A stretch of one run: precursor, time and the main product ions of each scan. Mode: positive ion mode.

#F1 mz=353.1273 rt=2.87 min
[353.1225, 100%]|[335.1167, 44%]|[235.0602, 43%]|[229.0865, 26%]|[335.0771, 24%]|[317.1047, 24%]|[201.0916, 24%]|[289.1094, 23%]|[175.0758, 22%]|[233.0450, 21%]|[275.0564, 20%]|[205.0503, 20%]|[159.0809, 19%]|[247.0609, 19%]|[215.0711, 18%]|[247.0974, 18%]|[135.0807, 18%]|[219.0651, 17%]

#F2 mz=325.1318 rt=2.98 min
[325.1278, 100%]|[307.1200, 60%]|[289.1082, 48%]|[219.1014, 47%]|[261.1128, 47%]|[173.0961, 41%]|[195.1226, 39%]|[201.0910, 39%]|[247.0959, 38%]|[151.0621, 37%]|[243.1015, 36%]|[89.0606, 35%]|[279.1237, 33%]|[215.1064, 29%]|[163.0756, 29%]|[219.0655, 28%]|[175.0762, 28%]|[205.0866, 28%]

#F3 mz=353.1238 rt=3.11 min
[353.1220, 100%]|[335.1138, 52%]|[289.1089, 37%]|[229.0865, 35%]|[201.0918, 32%]|[87.0447, 31%]|[317.1378, 31%]|[307.1192, 31%]|[275.0916, 30%]|[243.1026, 29%]|[215.1069, 29%]|[317.1079, 29%]|[133.0861, 27%]|[335.1507, 27%]|[219.0663, 25%]|[257.1168, 25%]|[173.0965, 25%]|[89.0604, 25%]

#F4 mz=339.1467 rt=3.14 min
[339.1417, 100%]|[321.1347, 52%]|[215.1072, 48%]|[275.1284, 48%]|[321.0983, 45%]|[173.0960, 40%]|[257.1180, 40%]|[303.1243, 40%]|[201.0913, 39%]|[233.0812, 38%]|[139.0755, 36%]|[261.0768, 34%]|[137.0603, 34%]|[261.1121, 33%]|[233.1176, 33%]|[229.1213, 33%]|[187.1107, 32%]|[187.0761, 31%]

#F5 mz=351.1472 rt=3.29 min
[351.1430, 100%]|[333.1348, 42%]|[305.1386, 32%]|[315.1232, 31%]|[287.1292, 27%]|[245.1169, 27%]|[273.1131, 25%]|[333.0979, 25%]|[227.1072, 24%]|[199.1117, 24%]|[189.0909, 24%]|[241.1229, 22%]|[175.0753, 21%]|[185.0970, 21%]|[269.1197, 21%]|[147.0806, 20%]|[213.0918, 20%]|[231.1002, 20%]

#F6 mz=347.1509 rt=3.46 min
[347.1482, 100%]|[329.1403, 55%]|[283.1334, 38%]|[329.1040, 36%]|[311.1290, 33%]|[227.1074, 29%]|[301.1419, 27%]|[329.1749, 27%]|[286.1193, 26%]|[269.1186, 25%]|[107.0862, 25%]|[315.0966, 25%]|[329.0663, 25%]|[255.1390, 25%]|[99.0447, 24%]|[185.0967, 23%]|[312.1165, 23%]|[241.1228, 22%]

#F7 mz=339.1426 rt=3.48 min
[339.1431, 100%]|[321.1341, 82%]|[275.1284, 66%]|[303.1232, 57%]|[243.1024, 54%]|[261.1133, 52%]|[215.1072, 52%]|[293.1391, 51%]|[233.1173, 49%]|[173.0962, 45%]|[279.1235, 44%]|[83.0500, 43%]|[229.1226, 41%]|[219.1020, 40%]|[257.1175, 38%]|[205.0861, 38%]|[163.0759, 37%]|[109.0652, 37%]

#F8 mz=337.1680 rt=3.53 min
[337.1657, 100%]|[319.1182, 71%]|[319.1548, 66%]|[231.1016, 60%]|[273.1126, 54%]|[245.1173, 50%]|[301.1442, 48%]|[291.1235, 47%]|[277.1075, 46%]|[273.1459, 43%]|[259.0954, 42%]|[161.0961, 40%]|[203.1066, 40%]|[301.1075, 37%]|[199.1124, 36%]|[185.0971, 36%]|[157.1013, 36%]|[189.0913, 36%]

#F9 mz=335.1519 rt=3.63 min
[335.1495, 100%]|[317.1393, 49%]|[289.1446, 37%]|[271.1335, 37%]|[229.1220, 27%]|[257.1170, 27%]|[215.1073, 26%]|[299.1289, 24%]|[243.1013, 24%]|[275.1288, 23%]|[317.1054, 23%]|[243.1384, 21%]|[173.0965, 21%]|[317.1754, 19%]|[187.1118, 19%]|[159.0806, 18%]|[201.1273, 18%]|[211.1120, 18%]

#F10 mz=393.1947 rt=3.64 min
[117.0551, 100%]|[375.1446, 96%]|[89.0605, 85%]|[375.1840, 82%]|[329.1388, 74%]|[357.1702, 73%]|[347.1496, 65%]|[393.1924, 65%]|[311.1288, 63%]|[227.1066, 61%]|[287.1282, 60%]|[269.1178, 60%]|[255.1008, 59%]|[109.0653, 58%]|[163.0757, 58%]|[357.1331, 58%]|[161.0964, 58%]|[315.1239, 57%]

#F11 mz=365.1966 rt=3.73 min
[365.1949, 100%]|[347.1498, 18%]|[347.1850, 13%]|[301.1443, 13%]|[287.1289, 11%]|[241.1225, 10%]|[329.1389, 10%]|[99.0446, 9%]|[319.1552, 9%]|[307.1519, 8%]|[227.1076, 7%]|[199.1123, 7%]|[259.1331, 7%]|[273.1493, 7%]|[171.1171, 7%]|[347.1125, 7%]|[217.0865, 7%]|[269.1176, 7%]

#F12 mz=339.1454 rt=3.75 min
[321.1339, 100%]|[339.1431, 87%]|[261.1130, 78%]|[215.1071, 72%]|[233.1176, 67%]|[173.0964, 66%]|[243.1019, 61%]|[275.1281, 59%]|[293.1391, 54%]|[303.1599, 52%]|[219.1017, 50%]|[303.1237, 50%]|[201.0916, 50%]|[161.0965, 49%]|[187.1125, 47%]|[135.0807, 47%]|[321.1709, 45%]|[247.1335, 45%]

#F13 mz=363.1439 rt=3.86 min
[363.1430, 100%]|[345.1704, 52%]|[345.1344, 48%]|[327.1594, 44%]|[299.1648, 34%]|[299.1286, 34%]|[257.1172, 32%]|[285.1131, 30%]|[285.1493, 30%]|[317.1394, 27%]|[271.1338, 26%]|[331.1191, 25%]|[243.1020, 25%]|[211.1122, 25%]|[225.1283, 24%]|[303.1238, 23%]|[173.0963, 22%]|[215.1072, 22%]

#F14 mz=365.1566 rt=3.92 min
[365.1596, 100%]|[347.1499, 62%]|[99.0446, 59%]|[287.1288, 41%]|[301.1439, 41%]|[329.1756, 38%]|[329.1392, 35%]|[241.1228, 32%]|[135.0807, 31%]|[245.1178, 31%]|[227.1074, 31%]|[259.1327, 30%]|[347.1859, 29%]|[213.1278, 29%]|[255.1389, 29%]|[269.1178, 29%]|[189.0913, 29%]|[199.1121, 28%]

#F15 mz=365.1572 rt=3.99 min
[365.1594, 100%]|[347.1864, 61%]|[347.1494, 60%]|[329.1756, 51%]|[287.1288, 45%]|[241.1225, 43%]|[301.1807, 43%]|[329.1388, 42%]|[135.0807, 40%]|[157.1014, 38%]|[305.1390, 35%]|[259.1330, 34%]|[301.1441, 34%]|[319.1555, 33%]|[269.1179, 33%]|[227.1081, 31%]|[189.0914, 31%]|[217.1224, 31%]

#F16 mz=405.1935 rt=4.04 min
[405.1956, 100%]|[387.1839, 44%]|[341.1759, 26%]|[387.1386, 24%]|[135.0808, 24%]|[369.1708, 23%]|[109.0655, 21%]|[123.0805, 21%]|[107.0862, 20%]|[229.1221, 20%]|[147.0809, 18%]|[133.1018, 18%]|[327.1591, 18%]|[161.0968, 18%]|[145.1015, 18%]|[189.0918, 17%]|[173.0965, 16%]|[215.1073, 16%]

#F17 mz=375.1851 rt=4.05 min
[375.1807, 100%]|[357.1713, 47%]|[357.1341, 36%]|[329.1754, 32%]|[297.1494, 32%]|[311.1649, 31%]|[339.1598, 28%]|[297.1132, 28%]|[107.0860, 25%]|[329.1388, 22%]|[161.0964, 21%]|[255.1392, 21%]|[187.1128, 20%]|[269.1182, 20%]|[311.1279, 20%]|[269.1530, 19%]|[163.0759, 19%]|[293.1533, 19%]

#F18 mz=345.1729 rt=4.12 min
[345.1705, 100%]|[327.1598, 39%]|[299.1648, 35%]|[327.1236, 27%]|[281.1546, 23%]|[285.1497, 20%]|[310.1389, 20%]|[159.1174, 20%]|[173.0961, 19%]|[299.1296, 19%]|[225.1283, 19%]|[239.1064, 19%]|[211.1127, 19%]|[267.1380, 18%]|[107.0857, 18%]|[189.0911, 18%]|[250.1169, 17%]|[161.0967, 17%]

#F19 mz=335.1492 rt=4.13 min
[335.1482, 100%]|[317.1390, 45%]|[317.1759, 40%]|[257.1178, 37%]|[289.1443, 32%]|[275.1286, 30%]|[229.1223, 29%]|[173.0964, 28%]|[243.1389, 27%]|[289.1805, 26%]|[271.1339, 26%]|[231.1021, 26%]|[187.1115, 26%]|[299.1653, 24%]|[271.1698, 23%]|[215.1072, 23%]|[107.0861, 22%]|[145.1019, 22%]

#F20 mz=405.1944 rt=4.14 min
[405.1950, 100%]|[387.1807, 54%]|[369.1708, 39%]|[341.1756, 38%]|[133.1016, 37%]|[119.0860, 36%]|[187.1121, 35%]|[105.0705, 35%]|[145.1013, 34%]|[359.1861, 34%]|[159.1174, 33%]|[93.0707, 33%]|[161.0964, 32%]|[189.1272, 31%]|[109.0653, 31%]|[173.0965, 29%]|[309.1489, 29%]|[177.0911, 28%]

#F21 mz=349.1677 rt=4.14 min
[349.1645, 100%]|[331.1546, 49%]|[271.1340, 39%]|[303.1599, 33%]|[331.1913, 31%]|[285.1493, 28%]|[243.1383, 25%]|[229.1221, 25%]|[289.1440, 25%]|[313.1439, 24%]|[173.0965, 24%]|[285.1853, 23%]|[215.1073, 22%]|[331.1184, 22%]|[289.1083, 21%]|[243.1014, 21%]|[299.1286, 21%]|[313.1807, 20%]

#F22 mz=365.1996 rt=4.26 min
[283.1697, 100%]|[347.1863, 88%]|[329.1760, 81%]|[365.1965, 78%]|[301.1812, 74%]|[287.1283, 66%]|[161.0966, 57%]|[311.1651, 54%]|[119.0861, 54%]|[133.1015, 53%]|[347.1486, 53%]|[145.1014, 51%]|[259.1329, 49%]|[171.1169, 49%]|[81.0708, 48%]|[189.1278, 48%]|[245.1171, 47%]|[241.1231, 47%]

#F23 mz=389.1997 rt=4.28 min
[389.1978, 100%]|[371.1863, 44%]|[371.1473, 33%]|[343.1930, 29%]|[325.1816, 26%]|[145.1009, 25%]|[329.1396, 24%]|[107.0862, 24%]|[311.1295, 23%]|[311.1662, 22%]|[93.0708, 21%]|[135.0812, 21%]|[173.0972, 20%]|[283.1343, 20%]|[161.0972, 20%]|[189.0922, 19%]|[123.0813, 19%]|[95.0865, 19%]

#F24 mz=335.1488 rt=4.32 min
[335.1480, 100%]|[317.1755, 52%]|[317.1385, 41%]|[275.1284, 36%]|[257.1176, 34%]|[229.1224, 32%]|[187.1119, 31%]|[271.1700, 31%]|[289.1443, 28%]|[201.0909, 28%]|[107.0862, 28%]|[173.0962, 26%]|[257.1546, 26%]|[243.1389, 25%]|[215.1435, 25%]|[121.1019, 24%]|[215.1073, 24%]|[133.1013, 23%]

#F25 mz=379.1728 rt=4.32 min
[379.1731, 100%]|[361.1644, 51%]|[301.1439, 43%]|[343.1544, 36%]|[255.1378, 36%]|[287.1290, 35%]|[241.1231, 33%]|[333.1707, 33%]|[161.0964, 31%]|[361.2032, 31%]|[119.0860, 31%]|[273.1487, 30%]|[319.1542, 30%]|[283.1340, 29%]|[329.1383, 29%]|[109.0652, 29%]|[227.1073, 29%]|[343.1917, 29%]

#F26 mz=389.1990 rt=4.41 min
[389.1957, 100%]|[371.1862, 54%]|[325.1805, 26%]|[343.1908, 24%]|[123.0807, 21%]|[121.1015, 21%]|[311.1651, 21%]|[311.1280, 20%]|[107.0861, 19%]|[145.1015, 19%]|[175.1124, 18%]|[213.1281, 18%]|[135.0807, 18%]|[327.1233, 18%]|[371.1486, 18%]|[189.0917, 18%]|[95.0862, 18%]|[353.1756, 17%]

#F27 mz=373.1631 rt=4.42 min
[373.1636, 100%]|[355.1540, 42%]|[355.1917, 33%]|[267.1388, 26%]|[327.1592, 22%]|[173.0960, 22%]|[145.1014, 20%]|[341.1383, 20%]|[313.1440, 19%]|[267.1770, 18%]|[133.1015, 17%]|[215.0708, 17%]|[309.1498, 17%]|[233.0813, 17%]|[327.1964, 15%]|[149.0965, 14%]|[157.1018, 14%]|[95.0863, 14%]

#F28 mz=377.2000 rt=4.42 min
[377.1978, 100%]|[359.1859, 67%]|[313.1804, 46%]|[299.1647, 43%]|[341.1753, 43%]|[145.1014, 39%]|[359.1481, 37%]|[313.1440, 35%]|[119.0860, 34%]|[135.0808, 32%]|[285.1148, 31%]|[201.0914, 30%]|[107.0858, 30%]|[95.0863, 30%]|[331.1909, 30%]|[271.1338, 29%]|[215.1072, 29%]|[345.1708, 28%]

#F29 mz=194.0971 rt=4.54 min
[194.0970, 100%]|[135.0443, 15%]|[107.0497, 2%]

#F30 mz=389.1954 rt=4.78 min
[389.1949, 100%]|[371.2249, 29%]|[311.1647, 28%]|[371.1837, 27%]|[161.0966, 23%]|[329.1759, 23%]|[95.0862, 21%]|[107.0863, 20%]|[119.0860, 20%]|[283.1697, 19%]|[105.0705, 19%]|[199.1122, 19%]|[149.0965, 19%]|[159.1172, 18%]|[159.0810, 18%]|[133.1016, 17%]|[343.1905, 17%]|[135.0809, 16%]

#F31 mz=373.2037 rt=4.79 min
[373.2007, 100%]|[355.1909, 41%]|[327.1970, 20%]|[93.0705, 19%]|[95.0862, 18%]|[107.0862, 17%]|[267.1386, 17%]|[341.1757, 17%]|[145.1014, 17%]|[109.1017, 17%]|[313.1805, 17%]|[135.0808, 16%]|[161.0964, 16%]|[299.1652, 15%]|[133.1016, 15%]|[281.1533, 15%]|[327.1595, 14%]|[81.0707, 14%]

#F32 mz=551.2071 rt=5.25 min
[551.2065, 100%]|[309.1310, 21%]|[133.1018, 11%]|[119.0861, 9%]|[147.1169, 9%]|[195.1021, 9%]|[93.0705, 9%]|[163.0758, 8%]|[247.0950, 8%]|[107.0862, 8%]|[75.0447, 8%]|[109.0652, 8%]|[131.0855, 7%]|[181.0870, 7%]|[429.4636, 7%]|[223.0967, 7%]|[167.0710, 6%]|[81.0706, 6%]

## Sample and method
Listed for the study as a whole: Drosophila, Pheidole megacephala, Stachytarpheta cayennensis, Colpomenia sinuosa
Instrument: Q Exactive
Preparation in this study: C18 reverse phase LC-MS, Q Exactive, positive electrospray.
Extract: methanol (100%)
Latitude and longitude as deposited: 21.59 N, 157.96 W
Method: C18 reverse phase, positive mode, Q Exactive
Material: seawater dissolved organic matter
Dataset: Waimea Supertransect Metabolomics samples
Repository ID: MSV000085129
